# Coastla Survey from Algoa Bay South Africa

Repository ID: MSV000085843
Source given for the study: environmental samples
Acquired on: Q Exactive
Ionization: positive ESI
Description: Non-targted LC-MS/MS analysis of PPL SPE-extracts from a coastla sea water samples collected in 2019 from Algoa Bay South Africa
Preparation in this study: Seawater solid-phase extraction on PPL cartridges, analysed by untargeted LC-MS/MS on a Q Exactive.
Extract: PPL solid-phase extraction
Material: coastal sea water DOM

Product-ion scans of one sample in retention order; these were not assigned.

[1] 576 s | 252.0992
252.0990 100
234.1572 17
121.1013 14
81.0704 12
174.1358 11
95.0495 11
146.1047 10
152.0795 10
160.0757 10
107.0857 9
108.0895 8
234.1184 8
148.1207 8
95.0861 8
216.1414 8
160.1211 7
96.0892 7
101.0171 6

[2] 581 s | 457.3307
355.2266 100
439.3227 81
343.2263 67
263.1640 54
183.1018 52
93.0704 44
81.0705 44
121.1013 41
95.0860 38
107.0858 35
109.1015 32
97.1015 29
169.0860 27
337.2162 26
119.0857 26
245.1525 25
421.3127 24
233.1533 24

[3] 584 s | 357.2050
151.0753 100
357.2043 88
189.1272 34
207.1377 23
339.1952 21
255.1379 17
123.0806 12
175.1118 7
190.1349 6
121.0650 5
311.1994 5
149.0960 5
161.0962 5
133.1013 5
105.0700 5
81.0705 5
93.0704 5
283.1330 4

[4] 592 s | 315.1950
149.0597 100
233.1535 76
315.1941 70
167.1066 38
121.1014 33
105.0339 28
149.0961 23
93.0703 21
175.0754 19
215.1429 17
297.1841 17
269.1894 15
107.0859 13
105.0703 13
131.0855 12
119.0858 12
187.1115 12
95.0860 12

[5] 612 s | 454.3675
367.2816 100
351.2867 32
219.1741 4

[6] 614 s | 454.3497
367.2816 100
351.2867 32
454.3499 29

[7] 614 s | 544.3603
457.2923 100
544.3624 48
441.2975 34
146.9818 13
485.2632 9
339.2887 6
236.1496 5
86.0970 5
95.0860 4

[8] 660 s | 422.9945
256.2350 100
255.2317 51
422.9950 50
111.0807 4

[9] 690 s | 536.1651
299.0616 100
167.0554 27
149.0449 17
344.9765 17
281.0507 15
415.0362 12
91.0579 12
239.0949 9
359.0284 8
283.0304 7
223.0637 6
221.0840 4
225.0426 4

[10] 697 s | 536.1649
299.0615 100
167.0554 26
149.0448 18
344.9763 15
281.0509 14
91.0579 13
415.0365 10
359.0284 8
239.0948 7
283.0307 6
225.0434 6
311.2944 5

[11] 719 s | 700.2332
355.0696 100
299.0614 78
91.0578 74
285.0094 63
359.0281 51
225.0427 28
223.0634 27
371.1009 24
429.0884 18
268.9781 17
167.0553 15
373.0801 13
281.0506 10
303.0200 10
149.0448 9
283.0302 7
297.0822 7
227.0219 7

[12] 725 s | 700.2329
355.0696 100
91.0578 93
299.0615 84
285.0094 74
359.0280 52
225.0427 30
223.0634 27
371.1009 23
429.0885 18
167.0553 18
268.9782 18
303.0199 13
373.0802 13
281.0508 11
149.0448 11
297.0822 9
227.0220 8
283.0302 7

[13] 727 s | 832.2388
299.0615 100
355.0695 98
91.0578 63
239.0949 58
285.0094 40
167.0553 35
359.0287 29
149.0448 26
225.0426 26
221.0842 22
344.9763 20
373.0813 15
281.0507 13
268.9774 12
415.0367 11
303.0202 9
429.0885 8
283.0305 8

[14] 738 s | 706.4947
495.2658 100
551.3284 57
607.3914 56
439.2026 55
383.1397 37
663.4534 34
327.0765 17

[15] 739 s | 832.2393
355.0697 100
299.0615 91
91.0578 64
239.0948 54
285.0096 38
167.0553 34
359.0282 30
225.0428 25
221.0840 22
149.0449 22
344.9756 16
373.0800 14
281.0504 12
415.0359 10
268.9780 9
283.0284 9
429.0884 9
418.9954 8

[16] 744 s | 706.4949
495.2662 100
439.2029 52
551.3264 41
607.3917 38
383.1413 38
663.4554 33
327.0796 18
557.2632 6

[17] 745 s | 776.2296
355.0695 100
299.0613 83
91.0578 71
285.0093 58
359.0277 58
223.0636 29
225.0426 26
167.0552 23
371.1001 19
429.0875 17
149.0447 16
268.9782 13
281.0511 12
303.0205 10
227.0223 8
341.0175 8
373.0821 7
283.0310 7

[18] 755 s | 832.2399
355.0698 100
299.0616 93
91.0579 63
239.0948 53
285.0096 40
167.0554 39
359.0280 28
225.0429 27
149.0450 24
221.0844 19
344.9767 15
373.0804 14
281.0505 12
415.0363 11
268.9781 10
429.0883 9
418.9950 8
227.0222 7

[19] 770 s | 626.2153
355.0698 100
91.0578 75
299.0616 74
285.0095 68
223.0635 50
225.0428 44
359.0284 36
371.1010 25
268.9781 20
429.0887 12
167.0554 12
227.0223 12
281.0509 12
373.0804 11
303.0198 10
149.0449 9
283.0307 7
297.0821 6

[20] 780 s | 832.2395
299.0614 100
355.0695 85
91.0578 79
239.0945 51
285.0088 41
167.0556 30
225.0420 26
359.0291 26
149.0451 23
221.0853 15
344.9777 13
415.0375 12
281.0515 11
373.0840 11
418.9933 8
303.0213 7
480.5052 7
429.0828 7

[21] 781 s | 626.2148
355.0697 100
299.0614 72
91.0578 65
285.0094 57
223.0635 45
359.0280 36
225.0428 36
371.1010 22
268.9781 16
429.0886 12
373.0804 11
167.0553 11
281.0507 11
303.0200 10
227.0222 9
149.0448 8
297.0824 6
283.0295 6

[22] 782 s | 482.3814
395.3131 100
379.3182 30
482.3815 30

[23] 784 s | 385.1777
385.1766 100
90.9771 30
236.9064 1

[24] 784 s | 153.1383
153.1385 100
89.0025 53
111.9687 40
117.9598 26
130.0167 23
98.0077 23
101.0117 14
102.0223 14
135.9701 12
129.9790 12
88.9529 10
107.0012 8
112.0183 8
140.9755 7
100.0147 6
79.9969 5
118.9682 4
84.0119 3
